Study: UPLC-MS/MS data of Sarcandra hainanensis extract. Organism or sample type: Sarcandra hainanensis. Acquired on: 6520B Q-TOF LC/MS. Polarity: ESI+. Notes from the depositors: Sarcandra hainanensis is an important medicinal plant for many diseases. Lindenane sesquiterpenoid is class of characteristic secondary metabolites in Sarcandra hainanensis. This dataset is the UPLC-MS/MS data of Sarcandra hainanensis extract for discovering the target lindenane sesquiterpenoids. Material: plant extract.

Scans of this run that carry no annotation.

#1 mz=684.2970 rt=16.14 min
105.0718 , 318
167.0819 , 240
171.0799 , 340
185.0894 , 328
195.0786 , 373
199.0893 , 244
209.0920 , 406
211.0735 , 301
211.1094 , 282
213.0930 , 296
223.0737 , 999
225.0887 , 486
241.0865 , 537
283.1170 , 285
331.1422 , 239
337.1447 , 278
345.1621 , 288
346.1469 , 403
348.1537 , 339
349.1575 , 362
358.1325 , 238
361.1363 , 262
363.1652 , 493
373.1518 , 596
391.1700 , 491
409.1709 , 363
410.1805 , 238
437.1708 , 383

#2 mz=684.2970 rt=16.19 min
223.0703 , 209
225.0863 , 123
241.0838 , 559
347.1715 , 131
361.1515 , 211
373.1600 , 191
391.1674 , 532
392.1671 , 115
393.1780 , 125
409.1780 , 665
410.1802 , 209
419.1600 , 283
420.1686 , 140
427.1765 , 246
433.1773 , 163
437.1715 , 999
438.1768 , 267
439.1813 , 152
447.1541 , 120
455.1835 , 512
456.1843 , 235
465.1685 , 401
466.1667 , 121
483.1746 , 571
484.1823 , 246
501.1894 , 763
502.1926 , 264
515.2026 , 139

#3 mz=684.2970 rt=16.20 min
185.0935 , 270
195.1131 , 160
213.0909 , 163
223.0702 , 721
223.1101 , 223
225.0895 , 245
241.0836 , 641
347.1580 , 192
349.1599 , 404
363.1684 , 327
373.1535 , 235
377.1463 , 235
381.1770 , 262
391.1684 , 999
392.1714 , 227
401.1491 , 230
409.1769 , 455
410.1692 , 155
419.1596 , 494
420.1647 , 185
427.1899 , 213
433.1823 , 268
437.1704 , 699
438.1774 , 250
455.1832 , 400
465.1673 , 225
483.1735 , 253
501.1838 , 178

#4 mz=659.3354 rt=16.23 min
137.0586 , 23
185.1310 , 34
213.1268 , 38
231.1366 , 245
232.1393 , 36
249.1465 , 999
249.2807 , 33
250.1502 , 137

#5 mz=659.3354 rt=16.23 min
83.0470 , 24
85.0296 , 37
95.0821 , 30
119.0799 , 35
131.0812 , 25
137.0585 , 349
138.0585 , 37
147.0765 , 27
151.0762 , 55
157.1009 , 46
171.0797 , 32
171.1093 , 28
175.0651 , 26
181.0493 , 25
185.1341 , 154
187.1434 , 59
189.0922 , 33
195.1131 , 26
203.1391 , 45
213.1260 , 216
231.1361 , 959
231.2467 , 42
232.1399 , 121
233.1436 , 31
249.1478 , 999
249.2773 , 42
250.1551 , 164
251.1627 , 26

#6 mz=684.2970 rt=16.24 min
167.0860 , 262
185.0920 , 402
195.0981 , 269
199.0737 , 380
223.0736 , 816
225.0874 , 325
227.1018 , 288
241.0795 , 743
347.1671 , 336
348.1455 , 306
363.1766 , 456
369.1666 , 269
375.1558 , 274
381.1768 , 455
385.1493 , 254
391.1692 , 882
392.1642 , 287
401.1423 , 271
409.1720 , 999
419.1640 , 461
427.1873 , 352
428.1862 , 312
433.1895 , 333
437.1731 , 969
438.1696 , 281
447.1705 , 304
455.1808 , 508
483.1771 , 265

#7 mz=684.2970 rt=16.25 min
107.0496 , 458
143.0829 , 429
157.0661 , 482
171.1121 , 562
195.0797 , 712
209.0957 , 433
211.0863 , 505
213.0809 , 466
223.0740 , 999
225.0881 , 488
237.0903 , 575
241.0937 , 760
288.1119 , 463
350.1475 , 554
359.1242 , 511
363.1624 , 455
365.1623 , 433
373.1609 , 824
377.1375 , 510
391.1761 , 512
392.1660 , 456
409.1819 , 549
419.1574 , 722
419.1941 , 465
427.1919 , 725
429.0644 , 445
433.1810 , 475
437.1658 , 545

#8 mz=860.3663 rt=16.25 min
395.1968 , 31
413.2046 , 42
423.1926 , 180
424.1907 , 40
433.1819 , 59
441.2029 , 289
441.3065 , 23
442.2044 , 76
451.1882 , 215
452.1909 , 61
469.1986 , 226
470.2063 , 61
474.2319 , 24
483.2130 , 539
484.2190 , 134
501.2238 , 999
501.4956 , 25
502.2281 , 296
502.3816 , 24
503.2306 , 47
595.2371 , 33
613.2401 , 25
645.2565 , 140
646.2745 , 28
663.2772 , 65
664.2780 , 52
681.2803 , 28
860.3569 , 23

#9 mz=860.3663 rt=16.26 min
379.1962 , 50
395.2027 , 211
405.1825 , 100
413.2073 , 125
423.1928 , 999
424.1938 , 330
425.2011 , 46
433.1832 , 70
441.2051 , 773
442.2054 , 168
443.2057 , 60
450.1591 , 62
451.0908 , 45
451.1877 , 672
452.1946 , 214
455.2195 , 60
456.2174 , 58
465.2050 , 49
469.1989 , 476
470.2036 , 109
483.2162 , 637
483.3302 , 60
484.2175 , 184
485.2204 , 43
501.2215 , 647
502.2304 , 198
645.2731 , 68
681.2748 , 42

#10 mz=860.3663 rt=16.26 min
83.0497 , 42
119.0867 , 48
183.1239 , 42
185.1317 , 49
199.1072 , 41
367.1897 , 47
377.1911 , 60
379.1988 , 70
381.1832 , 52
385.2106 , 52
395.1975 , 177
396.2034 , 46
405.1790 , 115
413.2121 , 132
414.2122 , 56
423.1939 , 999
424.1970 , 339
433.1790 , 110
441.2012 , 372
442.2056 , 160
451.1881 , 395
452.1876 , 147
455.2176 , 59
469.1982 , 180
470.1946 , 64
483.2180 , 151
484.2173 , 42
501.2299 , 93

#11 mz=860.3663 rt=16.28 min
227.1024 , 29
395.2010 , 22
413.2006 , 45
423.1931 , 145
424.1968 , 70
433.1818 , 41
441.2036 , 267
442.2096 , 62
451.1872 , 158
452.1911 , 31
469.1953 , 201
470.2054 , 76
473.2232 , 40
483.2123 , 450
484.2204 , 147
484.3274 , 23
485.2165 , 28
487.2141 , 29
501.2256 , 999
501.4649 , 26
502.2296 , 372
503.2313 , 57
627.2484 , 26
645.2602 , 94
663.2770 , 69
664.2731 , 24
681.2853 , 35
860.3712 , 33

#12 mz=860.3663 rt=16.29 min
88.0757 , 60
367.1925 , 67
379.1930 , 58
395.1970 , 165
405.1843 , 67
406.1814 , 48
413.2148 , 123
423.1908 , 999
423.3423 , 47
424.1954 , 309
425.1999 , 105
427.1810 , 47
433.1817 , 84
434.1740 , 53
441.1987 , 705
442.2039 , 108
451.1873 , 722
452.1856 , 224
455.2217 , 45
469.1993 , 463
469.3098 , 55
470.2007 , 143
483.2119 , 592
484.2186 , 251
501.2235 , 469
502.2302 , 214
503.2287 , 62
645.2729 , 47

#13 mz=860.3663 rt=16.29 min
213.1253 , 49
225.0844 , 50
251.1048 , 48
337.1587 , 52
351.1742 , 59
367.1969 , 87
377.1840 , 75
381.1207 , 49
381.1890 , 52
395.1979 , 190
396.1971 , 61
405.1827 , 184
413.2053 , 98
414.2016 , 44
423.1922 , 999
423.3292 , 49
424.1975 , 350
425.1927 , 91
433.1765 , 112
441.2022 , 464
442.1999 , 94
451.1878 , 515
452.1933 , 183
469.1945 , 191
470.1981 , 71
483.2088 , 198
484.2039 , 67
501.2255 , 112

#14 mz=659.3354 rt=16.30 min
109.0631 , 24
111.0886 , 45
119.0861 , 21
137.0596 , 73
151.0744 , 26
185.1319 , 34
187.1424 , 26
203.1398 , 33
213.1230 , 42
231.1378 , 281
232.1442 , 74
249.1460 , 999
249.2426 , 62
249.2930 , 37
250.1504 , 216
257.1486 , 25
409.1494 , 21
457.1812 , 21
471.1522 , 21
499.1578 , 21

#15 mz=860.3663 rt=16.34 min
167.0706 , 24
345.1245 , 24
395.1860 , 37
413.2063 , 42
423.1936 , 200
424.1941 , 35
425.1797 , 29
441.2020 , 242
442.2041 , 72
451.1931 , 113
452.1897 , 27
469.1998 , 173
470.2098 , 78
473.2297 , 50
483.2159 , 414
483.3436 , 28
484.2179 , 132
501.2216 , 999
501.3778 , 53
502.2237 , 365
503.2223 , 56
596.2064 , 25
645.2659 , 46
646.2675 , 33
663.2701 , 81
664.2712 , 32
665.2827 , 27
791.2466 , 29

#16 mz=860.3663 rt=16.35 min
201.1569 , 67
347.1246 , 74
351.1792 , 72
377.1895 , 95
395.2054 , 101
396.2028 , 74
405.1996 , 83
413.2148 , 148
414.2039 , 113
423.1924 , 974
424.1927 , 364
441.2032 , 999
441.3332 , 85
442.2077 , 289
451.1881 , 655
452.1893 , 265
453.1808 , 67
455.2159 , 101
465.2023 , 80
469.1967 , 471
470.2019 , 109
471.2183 , 76
473.2366 , 73
483.2107 , 947
484.2198 , 254
501.2213 , 481
502.2309 , 233
645.2767 , 120

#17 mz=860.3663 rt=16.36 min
119.0844 , 83
225.0920 , 78
251.1032 , 70
269.0936 , 63
349.1773 , 68
351.1689 , 59
377.1852 , 90
379.1959 , 69
395.1973 , 195
396.1965 , 119
405.1823 , 182
406.1757 , 82
413.2069 , 142
423.1944 , 999
424.1966 , 339
424.2890 , 69
433.1743 , 61
441.2084 , 428
442.2056 , 79
451.1892 , 467
452.1909 , 166
465.1928 , 64
469.2012 , 136
470.1982 , 130
483.2130 , 268
483.2798 , 67
484.2129 , 59
501.2234 , 113

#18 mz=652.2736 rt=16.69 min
83.0484 , 999
97.0751 , 339
105.0709 , 285
121.0635 , 299
161.0926 , 364
223.0775 , 403
225.0895 , 601
241.0993 , 241
277.0863 , 221
291.1084 , 241
317.1315 , 350
363.1598 , 348
365.1140 , 225
379.1541 , 390
381.1803 , 475
391.1602 , 240
393.1552 , 385
397.0923 , 263
397.1753 , 494
407.1584 , 376
419.1563 , 240
423.1500 , 354
425.1719 , 632
435.1610 , 446
436.1580 , 288
437.1732 , 317
453.1696 , 575
463.1623 , 236

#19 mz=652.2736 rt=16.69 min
55.0522 , 327
83.0485 , 999
105.0678 , 442
111.0898 , 340
119.0831 , 354
121.0651 , 303
135.0785 , 340
161.0537 , 343
167.0904 , 291
197.0961 , 483
209.0944 , 327
223.0768 , 367
225.0869 , 822
295.1437 , 303
317.1299 , 420
317.1723 , 331
320.1516 , 353
335.1771 , 474
337.1603 , 371
347.1375 , 294
361.1479 , 341
363.1676 , 349
375.1451 , 286
379.1322 , 615
379.1826 , 304
393.1404 , 434
397.1723 , 546
407.1526 , 512

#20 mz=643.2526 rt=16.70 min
55.0559 , 208
83.0489 , 715
213.0911 , 205
223.0773 , 313
225.0906 , 325
239.0695 , 275
241.0834 , 359
259.0940 , 171
317.1319 , 142
363.1672 , 159
377.1544 , 172
381.1712 , 168
391.1650 , 351
393.1747 , 197
409.1785 , 508
417.1516 , 144
419.1603 , 414
420.1625 , 144
427.1868 , 143
437.1727 , 780
438.1725 , 236
447.1587 , 146
455.1830 , 371
465.1665 , 840
466.1691 , 234
483.1754 , 999
484.1790 , 353
643.2517 , 200

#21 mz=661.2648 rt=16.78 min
83.0501 , 531
119.0826 , 140
155.0877 , 119
211.0712 , 125
213.0881 , 152
223.0745 , 244
225.0883 , 421
241.0858 , 472
363.1613 , 117
377.1477 , 165
391.1651 , 318
392.1697 , 165
393.1754 , 194
395.1650 , 119
409.1775 , 550
410.1793 , 183
411.1894 , 130
419.1584 , 358
420.1669 , 122
421.1810 , 119
437.1735 , 999
438.1720 , 281
447.1536 , 278
455.1820 , 290
465.1681 , 812
466.1721 , 242
483.1779 , 975
484.1795 , 347

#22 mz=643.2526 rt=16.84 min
83.0504 , 520
223.0743 , 223
225.0881 , 360
237.0886 , 160
239.0717 , 269
241.0839 , 293
335.1502 , 137
349.1554 , 145
363.1597 , 141
377.1526 , 188
381.1734 , 159
391.1645 , 346
395.1606 , 151
409.1762 , 442
417.1596 , 150
419.1638 , 380
421.1788 , 138
427.1881 , 139
437.1712 , 703
438.1722 , 206
447.1555 , 211
455.1795 , 318
456.1894 , 140
465.1662 , 790
466.1660 , 272
483.1779 , 999
484.1815 , 312
643.2501 , 224

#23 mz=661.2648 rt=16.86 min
55.0558 , 318
83.0486 , 999
107.0836 , 196
119.0821 , 274
155.0868 , 263
157.0986 , 200
211.1013 , 175
213.0888 , 364
217.0820 , 187
223.0711 , 454
225.0898 , 384
227.1058 , 225
241.0834 , 385
285.1224 , 179
334.1248 , 233
348.1463 , 213
349.1410 , 300
363.1653 , 173
377.1497 , 177
381.1808 , 268
391.1581 , 361
394.1718 , 195
401.1519 , 201
409.1757 , 272
419.1593 , 400
437.1699 , 489
447.1533 , 273
465.1631 , 227

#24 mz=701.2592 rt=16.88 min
59.0607 , 37
83.0469 , 27
98.0771 , 29
111.0876 , 27
163.0357 , 28
173.0951 , 44
201.1615 , 37
209.0799 , 38
217.1149 , 29
310.9874 , 28
349.1546 , 37
349.2014 , 30
385.0901 , 60
443.1750 , 29
453.2101 , 36
455.1982 , 33
456.1322 , 28
485.1637 , 38
501.1641 , 51
532.1957 , 32
533.1956 , 29
619.2496 , 40
647.2426 , 50
648.2495 , 42
665.2587 , 44
668.2319 , 30
683.2567 , 45
701.2598 , 999

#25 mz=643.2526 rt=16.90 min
83.0506 , 598
105.0708 , 239
223.0772 , 337
225.0926 , 415
239.0695 , 250
241.0831 , 192
287.0955 , 203
333.1082 , 188
353.1581 , 196
363.1627 , 182
365.1793 , 222
366.1561 , 207
381.1874 , 244
391.1601 , 383
393.1842 , 215
409.1780 , 250
417.1532 , 740
419.1594 , 328
423.1493 , 204
427.1878 , 304
437.1689 , 753
438.1671 , 407
447.1532 , 280
455.1799 , 402
465.1667 , 755
466.1674 , 323
483.1747 , 999
565.1984 , 209

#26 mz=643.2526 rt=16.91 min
83.0494 , 853
105.0714 , 396
119.0846 , 439
137.0566 , 390
167.0726 , 716
181.0429 , 743
209.0931 , 415
213.0940 , 487
223.0723 , 999
225.0842 , 990
234.1543 , 381
237.0887 , 394
239.0621 , 378
241.0883 , 410
261.0905 , 393
271.1263 , 409
289.1259 , 395
343.1310 , 444
349.1461 , 391
353.1441 , 398
379.1548 , 384
387.1399 , 442
391.1759 , 379
405.1425 , 411
417.1549 , 461
419.1586 , 521
437.1720 , 816
643.2484 , 830

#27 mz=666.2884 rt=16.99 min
83.0494 , 125
99.0426 , 123
145.1061 , 174
327.1225 , 114
391.1639 , 139
409.1777 , 191
419.1619 , 339
435.1530 , 110
437.1728 , 999
438.1714 , 266
439.1793 , 175
441.1993 , 171
451.1808 , 142
453.1536 , 127
453.2069 , 107
455.1828 , 291
469.2029 , 190
479.1746 , 214
497.1979 , 548
498.1937 , 243
499.1903 , 129
515.1990 , 232
517.1979 , 243
535.2106 , 136
595.2239 , 135
613.2285 , 202
631.2568 , 132
633.2286 , 111

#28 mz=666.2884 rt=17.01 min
83.0481 , 388
99.0440 , 252
105.0704 , 300
119.0874 , 354
145.0985 , 466
167.0774 , 282
281.1258 , 273
319.0997 , 232
321.1617 , 273
335.1566 , 251
341.1519 , 249
349.1521 , 489
363.1664 , 403
365.1527 , 322
366.1595 , 289
375.1686 , 334
379.1613 , 439
381.1767 , 324
391.1642 , 600
392.1636 , 306
395.1461 , 245
409.1727 , 543
419.1591 , 630
420.1590 , 459
426.1792 , 252
437.1716 , 999
438.1750 , 405
455.1849 , 298

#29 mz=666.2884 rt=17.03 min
83.0491 , 99
111.0859 , 87
391.1718 , 182
409.1770 , 219
413.1605 , 88
419.1674 , 193
420.1627 , 86
427.1933 , 81
437.1720 , 999
438.1727 , 217
447.1587 , 86
451.1929 , 83
453.1759 , 131
455.1815 , 369
456.1831 , 136
458.1699 , 76
469.1944 , 197
471.1875 , 120
479.1845 , 163
497.1942 , 725
498.1959 , 218
499.1869 , 159
515.2030 , 310
516.2005 , 80
517.2007 , 140
595.2320 , 125
613.2375 , 248
666.2869 , 112

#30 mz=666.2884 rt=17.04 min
81.0315 , 243
95.0857 , 230
111.0885 , 245
119.0844 , 368
145.0999 , 204
219.0947 , 237
295.0896 , 289
329.1441 , 264
334.1279 , 204
335.1675 , 233
339.1425 , 199
347.1310 , 213
363.1705 , 446
364.1715 , 218
375.1556 , 207
377.1447 , 283
379.1575 , 230
381.1719 , 262
391.1581 , 473
392.1632 , 296
394.1647 , 222
395.1703 , 210
409.1785 , 726
419.1649 , 434
420.1660 , 325
437.1753 , 999
438.1686 , 333
455.1862 , 261

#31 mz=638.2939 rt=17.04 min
83.0472 , 278
97.0702 , 182
111.0888 , 247
227.1037 , 305
241.0849 , 999
242.0890 , 191
355.1172 , 363
365.1821 , 220
367.1994 , 173
369.1042 , 168
377.1842 , 163
379.2036 , 329
393.1727 , 225
395.1974 , 705
397.2155 , 327
399.1073 , 370
411.1857 , 233
413.2029 , 209
421.1802 , 438
439.1818 , 681
440.1854 , 191
441.2117 , 262
449.1844 , 197
467.1843 , 797
468.1775 , 236
485.1932 , 870
486.1945 , 288
585.2440 , 205

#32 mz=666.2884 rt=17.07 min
111.0900 , 121
391.1562 , 118
409.1796 , 287
411.1729 , 159
419.1672 , 370
420.1653 , 127
425.1686 , 113
437.1729 , 945
438.1747 , 352
441.1959 , 133
443.1800 , 121
451.1755 , 116
455.1948 , 225
465.1666 , 150
469.1894 , 206
479.1797 , 113
480.1734 , 153
497.1946 , 999
498.1965 , 136
515.2042 , 316
516.2165 , 155
535.1985 , 148
553.2173 , 176
595.2248 , 157
613.2291 , 133
614.2410 , 122
631.2537 , 142
632.2534 , 140

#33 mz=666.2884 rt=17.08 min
83.0500 , 153
111.0883 , 137
145.0971 , 156
167.0780 , 100
319.1552 , 117
349.1327 , 119
365.1664 , 112
379.1599 , 105
389.1464 , 103
391.1674 , 276
392.1618 , 178
393.1828 , 145
395.1822 , 113
407.1608 , 121
409.1807 , 302
410.1734 , 117
419.1555 , 350
423.1516 , 102
425.2039 , 121
427.1748 , 111
437.1724 , 999
438.1795 , 230
447.1610 , 163
451.1797 , 115
455.1808 , 295
469.1935 , 159
497.1855 , 300
498.1902 , 98

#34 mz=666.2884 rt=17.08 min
81.0673 , 182
99.0436 , 221
111.0923 , 189
119.0833 , 208
145.1032 , 268
223.0584 , 177
229.0842 , 175
273.1192 , 216
274.0915 , 171
337.1453 , 220
348.1488 , 190
353.1546 , 177
363.1670 , 380
364.1248 , 205
367.1490 , 290
373.1502 , 177
375.1465 , 193
379.1508 , 225
381.1848 , 229
391.1655 , 621
392.1680 , 263
393.1685 , 220
409.1785 , 734
410.1761 , 209
419.1566 , 450
419.2066 , 176
437.1726 , 999
455.1832 , 249

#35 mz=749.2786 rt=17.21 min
99.0414 , 495
225.0892 , 365
319.1466 , 458
321.1599 , 402
322.1685 , 329
332.1635 , 428
335.1249 , 346
339.1675 , 524
347.1830 , 533
349.1656 , 423
361.1541 , 382
363.1325 , 345
365.1846 , 537
367.1693 , 743
368.2004 , 412
375.1779 , 471
378.1681 , 314
379.1655 , 386
393.1895 , 999
394.1773 , 345
395.1990 , 294
403.1657 , 304
411.1922 , 631
412.1906 , 390
421.1766 , 805
422.1790 , 290
439.1908 , 560
440.1892 , 461

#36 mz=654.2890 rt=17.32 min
97.0749 , 304
111.0908 , 328
119.0839 , 254
137.0566 , 351
229.0959 , 232
231.1108 , 321
232.1222 , 338
245.1347 , 208
255.1169 , 241
271.1436 , 201
275.1068 , 297
277.1210 , 484
291.1371 , 741
303.0978 , 315
309.1534 , 263
335.1494 , 270
343.1499 , 212
351.1749 , 352
353.1755 , 251
355.1476 , 204
369.1680 , 401
371.1570 , 264
379.1634 , 367
397.1738 , 545
398.1799 , 345
425.1706 , 999
426.1825 , 306
453.1752 , 384

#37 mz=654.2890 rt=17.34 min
111.0900 , 144
163.0326 , 160
277.1157 , 303
291.1353 , 704
292.1413 , 183
335.1295 , 223
363.1279 , 186
379.1661 , 175
381.1328 , 665
382.1251 , 212
397.1784 , 367
411.1853 , 152
415.1787 , 156
425.1703 , 999
426.1813 , 200
429.2096 , 335
439.1902 , 217
443.1813 , 542
453.1620 , 520
454.1655 , 197
457.2040 , 824
458.1964 , 487
471.1782 , 187
485.1908 , 290
503.2061 , 819
504.2078 , 261
620.2454 , 174
654.2822 , 191

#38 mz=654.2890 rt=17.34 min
71.0476 , 265
97.0750 , 187
111.0883 , 152
125.1038 , 171
277.1168 , 351
291.1367 , 801
292.1417 , 148
303.0973 , 150
305.1207 , 150
335.1320 , 450
351.1765 , 163
353.1756 , 178
369.1756 , 218
373.1970 , 144
379.1529 , 200
383.1873 , 176
397.1733 , 675
398.1744 , 255
407.1654 , 223
408.1529 , 184
412.1512 , 155
425.1761 , 999
426.1744 , 413
439.1893 , 183
443.1820 , 286
453.1667 , 652
454.1651 , 211
457.1995 , 674

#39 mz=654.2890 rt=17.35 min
111.0899 , 370
231.1140 , 422
233.1306 , 329
259.1109 , 335
273.1261 , 249
277.1204 , 305
291.1319 , 472
303.1033 , 234
317.1081 , 240
320.1428 , 208
321.1130 , 297
321.1462 , 222
335.1193 , 423
351.1631 , 248
352.1680 , 225
355.1587 , 218
369.1788 , 213
371.1565 , 238
379.1668 , 211
381.1750 , 249
397.1752 , 730
398.1760 , 318
407.1627 , 266
425.1748 , 999
426.1774 , 233
443.1847 , 240
453.1704 , 464
457.1982 , 293

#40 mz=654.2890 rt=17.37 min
111.0906 , 288
277.1192 , 643
291.1364 , 826
292.1404 , 141
321.1165 , 193
335.1317 , 249
363.1257 , 182
369.1816 , 139
381.1346 , 507
382.1443 , 204
397.1764 , 324
425.1724 , 905
426.1796 , 138
429.2123 , 193
439.1854 , 139
443.1780 , 557
444.1900 , 172
453.1689 , 360
454.1648 , 224
457.1981 , 999
458.2018 , 295
471.1811 , 152
485.1931 , 292
503.2022 , 685
504.2114 , 287
601.2357 , 132
619.2506 , 136
620.2499 , 180

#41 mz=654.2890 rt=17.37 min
95.0467 , 159
97.0736 , 207
111.0921 , 230
125.1004 , 219
273.1275 , 159
277.1267 , 296
291.1338 , 880
321.1099 , 237
335.1336 , 283
351.1714 , 154
371.1660 , 215
379.1697 , 265
380.1680 , 172
381.1731 , 241
397.1775 , 495
398.1792 , 191
398.8313 , 135
399.1925 , 168
407.1649 , 165
425.1780 , 999
426.1756 , 306
429.2052 , 184
443.1789 , 505
453.1641 , 515
454.1711 , 139
457.1970 , 471
485.1883 , 189
486.1851 , 152

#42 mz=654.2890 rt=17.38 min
111.0890 , 379
119.0812 , 209
167.0743 , 211
231.1132 , 262
233.1319 , 198
245.1331 , 213
247.1465 , 255
259.1124 , 255
263.1358 , 189
273.1180 , 189
277.1228 , 217
291.1362 , 411
297.1562 , 180
303.0978 , 251
323.1661 , 271
335.1275 , 214
351.1605 , 300
355.1704 , 187
365.1495 , 223
369.1827 , 182
379.1651 , 328
397.1779 , 621
407.1479 , 175
411.1796 , 206
425.1729 , 999
426.1789 , 348
453.1664 , 420
454.1654 , 215

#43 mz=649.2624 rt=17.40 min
119.0842 , 212
225.0830 , 269
373.1494 , 245
375.1766 , 211
381.1800 , 202
391.1697 , 324
395.1619 , 208
401.1498 , 258
404.1490 , 199
409.1802 , 246
419.1597 , 723
420.1661 , 247
427.1895 , 179
437.1723 , 913
438.1792 , 250
447.1490 , 629
448.1580 , 270
451.1939 , 226
453.1665 , 278
465.1684 , 999
466.1732 , 365
469.1981 , 192
479.1840 , 249
483.1777 , 259
497.1896 , 236
563.1937 , 235
633.1175 , 382
649.2578 , 232

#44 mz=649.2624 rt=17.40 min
105.0704 , 454
119.0850 , 587
143.0856 , 339
225.0888 , 506
239.0718 , 422
241.0754 , 371
271.1043 , 543
345.1575 , 416
349.1630 , 335
363.1707 , 535
365.1621 , 531
373.1586 , 599
376.1549 , 345
377.1547 , 390
381.1730 , 363
389.1334 , 332
391.1601 , 781
392.1633 , 454
393.1806 , 355
401.1481 , 560
409.1758 , 457
419.1614 , 999
420.1733 , 563
437.1671 , 719
438.1715 , 446
447.1623 , 638
465.1627 , 782
633.1147 , 587

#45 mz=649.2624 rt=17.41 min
83.0488 , 507
105.0683 , 999
111.0893 , 450
119.0852 , 970
131.0827 , 359
143.0841 , 471
183.0810 , 355
199.0969 , 416
223.0772 , 629
225.0903 , 410
226.0971 , 463
239.0673 , 594
303.1104 , 392
318.1434 , 364
319.1437 , 390
335.1729 , 536
337.1143 , 460
345.1491 , 398
348.1512 , 368
349.1417 , 430
351.1421 , 396
363.1562 , 764
373.1550 , 420
377.1511 , 664
391.1593 , 460
392.1761 , 487
420.1552 , 400
437.1693 , 476

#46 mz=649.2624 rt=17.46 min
111.0926 , 354
225.0912 , 387
239.0641 , 216
271.1004 , 208
363.1672 , 200
365.1469 , 165
373.1571 , 162
375.1590 , 183
381.1816 , 177
391.1740 , 281
401.1515 , 326
403.1708 , 221
409.1780 , 313
419.1585 , 999
421.1803 , 179
423.1726 , 210
437.1734 , 780
438.1700 , 215
447.1546 , 672
451.1799 , 221
465.1694 , 804
466.1700 , 280
469.1904 , 191
479.1783 , 343
483.1691 , 227
497.1905 , 310
581.2070 , 161
633.1129 , 170

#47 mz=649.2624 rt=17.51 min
97.0735 , 339
111.0882 , 500
155.0966 , 409
167.0732 , 369
221.0930 , 343
225.1041 , 389
227.1135 , 406
239.0760 , 489
271.1188 , 435
319.1530 , 413
335.1470 , 402
337.1295 , 385
343.1309 , 387
349.1481 , 412
351.1909 , 385
361.1344 , 342
373.1579 , 523
379.1336 , 352
381.1794 , 679
391.1649 , 999
393.1743 , 375
401.1565 , 515
409.1740 , 612
419.1555 , 791
437.1699 , 811
447.1595 , 874
479.1776 , 466
633.1172 , 365

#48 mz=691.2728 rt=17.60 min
55.0567 , 373
83.0473 , 983
105.0679 , 375
111.0920 , 615
119.0829 , 606
225.0900 , 695
319.1424 , 341
344.1519 , 343
348.1419 , 370
361.1532 , 872
363.1510 , 410
364.1340 , 329
374.1324 , 579
375.1483 , 527
379.1754 , 473
389.1490 , 863
390.1577 , 356
391.1375 , 440
392.1374 , 441
407.1605 , 760
417.1454 , 995
419.1571 , 340
425.1722 , 394
435.1625 , 999
436.1611 , 457
445.1410 , 596
453.1703 , 580
463.1512 , 547

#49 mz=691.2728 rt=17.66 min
83.0485 , 788
119.0837 , 298
167.0668 , 190
197.0901 , 228
223.0718 , 298
225.0878 , 491
345.1519 , 221
346.1261 , 285
347.1436 , 218
358.1419 , 222
361.1466 , 373
363.1475 , 314
371.1392 , 311
372.1466 , 224
374.1494 , 189
379.1629 , 254
389.1512 , 670
390.1455 , 236
399.1343 , 228
403.1342 , 237
407.1604 , 680
408.1634 , 203
417.1477 , 478
418.1534 , 205
435.1512 , 999
445.1433 , 237
453.1663 , 353
463.1457 , 348

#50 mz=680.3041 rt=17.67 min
83.0502 , 97
361.1570 , 142
363.1764 , 158
379.1562 , 125
389.1478 , 181
391.1686 , 147
407.1686 , 381
408.1669 , 191
409.1755 , 111
417.1388 , 133
425.1730 , 169
435.1602 , 871
436.1591 , 223
453.1750 , 291
454.1639 , 94
463.1770 , 126
465.1711 , 99
481.1931 , 301
482.1858 , 175
483.1879 , 157
499.2041 , 118
509.1928 , 999
510.1944 , 311
527.2056 , 513
528.2057 , 215
545.2191 , 101
627.2475 , 194
645.2647 , 258

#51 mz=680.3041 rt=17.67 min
83.0501 , 325
119.0845 , 333
223.0674 , 237
333.1517 , 249
335.1676 , 249
345.1622 , 211
351.1644 , 190
361.1580 , 464
362.1602 , 258
363.1678 , 755
364.1586 , 224
365.1537 , 187
379.1651 , 563
380.1772 , 212
381.1650 , 185
389.1507 , 659
391.1673 , 510
407.1627 , 857
408.1681 , 203
417.1437 , 246
425.1801 , 295
435.1553 , 999
436.1675 , 212
453.1657 , 317
481.2005 , 331
509.1884 , 580
510.2126 , 230
527.2069 , 255
